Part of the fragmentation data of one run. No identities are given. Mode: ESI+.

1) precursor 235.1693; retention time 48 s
128.982|18 153.115|11 175.910|9 177.062|11 179.158|11 192.930|8 199.017|12 203.155|7 217.229|100 218.105|11

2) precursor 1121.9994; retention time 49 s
989.543|64 1016.449|72 1040.574|70 1041.984|81 1046.301|71 1056.026|56 1078.633|57 1086.339|100 1100.966|80 1114.562|93

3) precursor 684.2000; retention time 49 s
266.970|5 341.072|18 354.355|5 355.094|14 429.165|100 510.293|7 553.149|5 641.080|12 662.468|7 666.963|19

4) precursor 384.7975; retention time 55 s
103.047|11 195.130|14 280.884|8 325.175|10 328.097|12 342.826|11 358.711|12 363.224|11 366.063|12 367.132|100

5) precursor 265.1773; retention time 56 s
81.081|8 123.135|7 149.082|9 151.131|8 177.049|8 191.142|11 206.088|100 207.121|7 229.149|8 247.149|84

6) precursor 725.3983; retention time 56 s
333.277|45 340.060|34 624.779|39 639.711|29 664.152|34 666.006|36 681.010|37 707.182|100 708.011|30 712.371|29

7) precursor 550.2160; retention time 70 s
207.105|9 221.084|52 239.109|13 295.095|26 369.110|66 429.005|13 490.778|9 492.583|13 531.704|19 533.036|100

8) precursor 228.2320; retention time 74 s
128.098|14 148.041|18 155.203|13 170.134|16 175.214|17 193.167|32 200.217|18 202.012|12 210.250|21 211.258|100

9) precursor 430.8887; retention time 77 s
319.019|53 320.990|100 340.961|17 341.967|43 342.971|37 361.067|14 371.066|13 386.774|14 413.182|32 413.874|24

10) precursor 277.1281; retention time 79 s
151.083|12 164.978|12 183.059|12 203.142|35 221.130|13 231.121|16 236.840|10 241.246|10 249.189|12 259.148|100

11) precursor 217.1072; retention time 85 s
111.051|6 155.032|84 157.094|34 158.013|17 173.031|53 173.894|4 175.962|35 198.998|100

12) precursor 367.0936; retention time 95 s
161.204|11 200.181|5 275.276|5 283.124|6 306.124|6 307.067|19 308.945|100 322.676|7 340.087|22 349.163|46

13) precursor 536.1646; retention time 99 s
147.066|18 149.045|52 221.085|19 281.051|100 299.062|69 326.966|15 341.017|18 344.976|14 359.029|13 415.037|51

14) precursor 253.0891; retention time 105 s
111.111|13 174.953|8 177.195|13 182.977|7 191.175|7 193.122|26 194.915|17 196.192|8 210.954|11 235.166|100

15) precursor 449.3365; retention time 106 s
235.085|33 289.185|37 308.850|78 329.117|31 361.281|35 367.028|40 389.049|55 406.001|56 431.172|64 433.069|100

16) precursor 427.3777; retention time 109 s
111.009|9 128.945|31 185.174|12 269.138|100 287.308|19 315.304|15 342.989|6 384.918|7 409.061|11 410.157|14

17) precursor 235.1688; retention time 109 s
130.011|16 151.116|21 176.936|18 179.148|19 189.124|19 190.999|15 192.975|16 207.146|13 216.103|12 217.185|100

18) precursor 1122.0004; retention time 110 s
977.695|47 991.565|100 1062.630|25 1071.545|50 1078.188|27 1093.183|70 1103.841|33

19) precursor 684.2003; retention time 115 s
341.006|16 355.081|14 403.674|10 429.102|100 433.081|5 538.165|5 651.219|11 653.759|6 665.788|5 667.203|13

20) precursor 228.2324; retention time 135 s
128.155|14 128.963|8 138.174|25 154.192|11 165.137|7 170.000|13 192.172|12 193.165|25 210.145|100 211.167|82

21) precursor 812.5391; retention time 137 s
208.077|15 341.408|5 605.683|12 627.627|100 714.783|5 725.604|15 769.174|4

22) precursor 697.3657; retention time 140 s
193.100|23 340.252|35 394.379|33 470.381|31 512.549|44 637.082|20 668.637|23 675.573|20 678.808|38 680.184|100

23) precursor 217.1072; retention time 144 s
111.077|6 129.098|8 155.064|91 157.067|27 158.007|15 172.962|90 175.116|10 175.941|45 199.031|100 200.025|6

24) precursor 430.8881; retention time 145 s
291.284|9 319.079|40 320.941|100 321.964|9 341.140|17 342.048|24 343.130|25 360.995|8 413.224|14 413.857|9

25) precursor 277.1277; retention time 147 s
137.026|32 149.113|39 191.137|22 193.151|22 203.108|71 217.215|70 219.209|37 221.190|23 242.142|25 259.224|100

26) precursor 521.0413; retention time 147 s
438.910|24 455.796|30 461.126|58 477.085|25 478.848|45 485.250|38 494.887|31 502.392|91 503.320|100 504.419|45

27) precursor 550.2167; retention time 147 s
221.143|41 295.169|15 369.078|33 391.422|12 443.148|22 505.917|11 506.858|15 519.041|10 532.217|33 533.278|100

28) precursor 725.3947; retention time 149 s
340.140|36 540.602|27 626.120|28 636.218|28 648.990|34 692.520|65 694.786|32 707.266|100 708.317|43 716.038|40

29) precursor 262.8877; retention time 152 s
142.939|45 164.921|100 262.888|11

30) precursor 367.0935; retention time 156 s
113.935|5 159.986|100 208.031|18 232.025|4 269.003|7 309.031|41 335.084|16 340.115|11 349.286|23

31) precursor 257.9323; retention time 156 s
104.100|100 146.179|18 182.139|19 197.165|52 198.220|20 216.903|21 222.972|19 239.120|89 241.103|55 249.242|21

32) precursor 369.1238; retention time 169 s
160.043|52 161.046|29 162.039|100 208.097|10 217.064|18 218.068|18 219.059|41 222.037|15 336.109|11 337.103|26

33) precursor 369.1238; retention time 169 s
115.923|4 159.970|48 160.983|31 161.973|100 208.061|21 209.034|6 233.986|6 336.138|6 337.113|22

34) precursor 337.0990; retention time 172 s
161.989|38 176.008|25 178.074|7 217.107|8 218.054|18 219.005|100 221.995|13 235.180|7 291.214|8 319.121|58

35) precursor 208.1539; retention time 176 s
70.103|18 87.963|20 89.990|57 96.119|18 132.145|13 146.049|68 150.024|100 176.031|45 180.190|8 190.162|20

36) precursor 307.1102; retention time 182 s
188.998|100 189.989|14 203.175|8 251.026|54 261.152|21 265.228|6 271.157|11 279.242|5 289.133|68 290.194|5

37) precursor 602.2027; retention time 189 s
133.086|21 157.971|4 177.112|6 215.128|100 238.149|5 259.154|20 270.902|5 303.180|18 345.301|5 574.928|5

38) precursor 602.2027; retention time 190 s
215.101|9 268.073|42 407.240|9 408.385|12 523.515|9 556.237|12 567.415|73 584.519|64 585.454|100 590.564|9

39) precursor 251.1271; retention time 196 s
128.953|4 149.060|33 163.110|4 193.083|13 205.122|55 233.117|86 251.124|100

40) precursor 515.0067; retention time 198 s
104.992|32 186.995|100 268.999|49

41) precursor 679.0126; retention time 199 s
433.055|5 513.940|7 515.035|100 597.105|22

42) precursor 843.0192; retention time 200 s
366.255|51 372.923|51 381.257|45 427.359|57 512.416|57 679.185|51 707.384|74 783.656|51 825.019|91 825.699|100

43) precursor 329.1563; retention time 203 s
122.966|16 136.978|32 181.004|28 183.019|22 195.036|30 197.026|27 252.959|18 255.074|100 283.157|17 284.204|35

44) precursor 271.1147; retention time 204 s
123.042|17 125.021|6 128.954|100 137.057|11 140.143|10 197.078|54 271.115|79

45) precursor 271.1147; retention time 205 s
113.069|10 123.006|25 124.942|10 137.004|26 140.174|8 179.147|9 196.992|100 225.142|6 253.196|33 254.217|20

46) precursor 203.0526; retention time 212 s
102.084|100 116.013|49 141.118|25 143.009|33 146.088|25 149.950|45 157.083|39 175.099|37 185.223|45 186.094|22

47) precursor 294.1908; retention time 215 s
99.114|20 101.060|21 170.136|32 181.158|43 231.102|40 236.145|36 250.046|18 258.320|33 276.241|100 277.257|75

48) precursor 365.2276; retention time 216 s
125.106|14 184.973|36 212.032|15 226.045|20 250.241|22 319.389|23 323.098|16 333.156|17 347.244|100 348.139|23

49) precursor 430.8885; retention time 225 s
319.037|57 320.941|100 327.282|65 328.252|14 342.082|14 342.995|17 351.209|14 413.271|68 414.310|18 422.158|18

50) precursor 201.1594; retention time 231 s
74.053|100 102.031|13 123.072|13 138.069|67 156.104|40 168.120|27 171.117|12 173.146|13 183.114|14 184.131|11

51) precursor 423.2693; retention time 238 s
166.906|15 295.143|17 329.190|21 347.163|25 363.204|43 365.262|29 387.360|16 405.114|100 405.964|46 414.799|84

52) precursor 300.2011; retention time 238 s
93.896|54 96.895|45 100.112|100 124.149|49 133.086|65 135.914|60 203.157|51

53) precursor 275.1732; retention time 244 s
128.952|60 140.144|100 199.833|54 215.133|72 233.154|71 240.130|86

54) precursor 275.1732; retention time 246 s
58.939|100 205.244|5 215.113|6 216.144|7 217.089|6 229.136|5 240.165|7 257.085|23 258.059|38

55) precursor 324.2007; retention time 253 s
94.950|60 100.955|54 113.059|80 128.835|53 140.143|89 142.173|80 267.118|100 273.798|75 279.815|54 306.166|65

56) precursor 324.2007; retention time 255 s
193.084|34 237.176|16 249.000|19 251.171|22 265.192|27 266.182|21 267.177|17 289.039|33 306.273|100 307.282|70

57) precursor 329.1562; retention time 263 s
123.028|11 136.998|26 139.024|5 181.086|19 183.056|28 195.107|20 197.073|44 239.102|5 255.132|100 269.209|10

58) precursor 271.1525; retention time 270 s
113.005|25 122.997|17 138.983|59 171.064|10 181.076|10 183.048|18 197.012|100 211.211|17 239.066|18 253.152|49

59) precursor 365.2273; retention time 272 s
137.152|10 195.109|10 211.121|10 221.205|13 277.211|21 305.075|32 307.234|37 333.176|11 347.271|100 348.259|19

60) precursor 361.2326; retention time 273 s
123.041|78 137.057|66 139.073|34 155.068|66 195.098|30 197.078|100 211.094|29 213.110|45 255.120|99 271.116|42

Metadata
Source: Homo sapiens
MS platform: LTQ Orbitrap Velos
Study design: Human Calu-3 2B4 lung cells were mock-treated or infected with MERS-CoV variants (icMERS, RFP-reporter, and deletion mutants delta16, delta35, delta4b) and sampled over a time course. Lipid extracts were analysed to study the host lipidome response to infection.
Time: 0 hours
Material: Calu-3 2B4 cells
Treatment: icMERS-CoV infection
Method: lipidomics, positive mode
Data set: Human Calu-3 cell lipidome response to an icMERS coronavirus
